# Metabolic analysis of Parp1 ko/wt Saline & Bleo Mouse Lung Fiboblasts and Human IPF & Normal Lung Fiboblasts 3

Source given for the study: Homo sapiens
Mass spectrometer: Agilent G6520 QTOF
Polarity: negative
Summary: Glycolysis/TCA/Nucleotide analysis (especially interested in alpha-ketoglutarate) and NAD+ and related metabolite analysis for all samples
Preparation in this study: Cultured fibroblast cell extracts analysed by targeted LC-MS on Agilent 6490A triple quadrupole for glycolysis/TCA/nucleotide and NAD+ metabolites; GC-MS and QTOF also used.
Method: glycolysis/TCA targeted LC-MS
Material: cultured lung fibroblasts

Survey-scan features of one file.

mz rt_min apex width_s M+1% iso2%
897.016 33.69 1.1e3 28 - -
176.988 33.69 1.0e3 61 - -
357.929 33.69 7.4e2 19 - -
999.014 33.69 7.2e2 43 - -
989.015 33.69 6.1e2 32 - -
935.967 33.69 5.6e2 8 - -
909.991 33.69 5.6e2 4 - -
840.004 33.69 5.4e2 14 - -
1177.237 33.69 5.1e2 54 - -
314.904 33.69 5.1e2 8 - -
1006.974 33.69 4.9e2 24 - -
345.084 33.69 4.8e2 12 - -
118.969 33.71 7.6e2 6 - -
276.934 33.71 6.4e2 9 - -
593.979 33.71 6.2e2 33 - -
250.039 33.71 6.0e2 27 - -
272.881 33.71 5.1e2 8 - -
1005.007 33.71 5.0e2 18 - -
1080.019 33.71 4.9e2 10 - -
305.020 33.73 9.6e2 11 - -
968.988 33.73 8.2e2 7 - -
234.004 33.73 6.4e2 46 - -
116.072 33.73 5.4e2 18 - -
1010.025 33.73 4.6e2 25 - -
336.899 33.74 6.8e2 9 - -
199.170 33.74 6.4e2 11 - -
257.927 33.74 5.7e2 8 - -
288.912 33.76 8.1e2 7 - -
174.988 33.78 8.5e2 35 - -
271.156 33.78 6.7e2 17 - -
234.922 33.78 4.9e2 8 - -
209.932 33.81 7.4e2 22 - -
325.017 33.81 6.5e2 21 - -
269.246 33.83 9.0e2 10 - -
262.060 33.83 5.7e2 18 - -
1005.009 33.83 5.5e2 27 - -
242.178 33.83 5.3e2 13 - -
325.181 33.83 4.8e2 12 - -
286.102 33.83 4.7e2 17 - -
417.073 33.84 8.2e2 28 - -
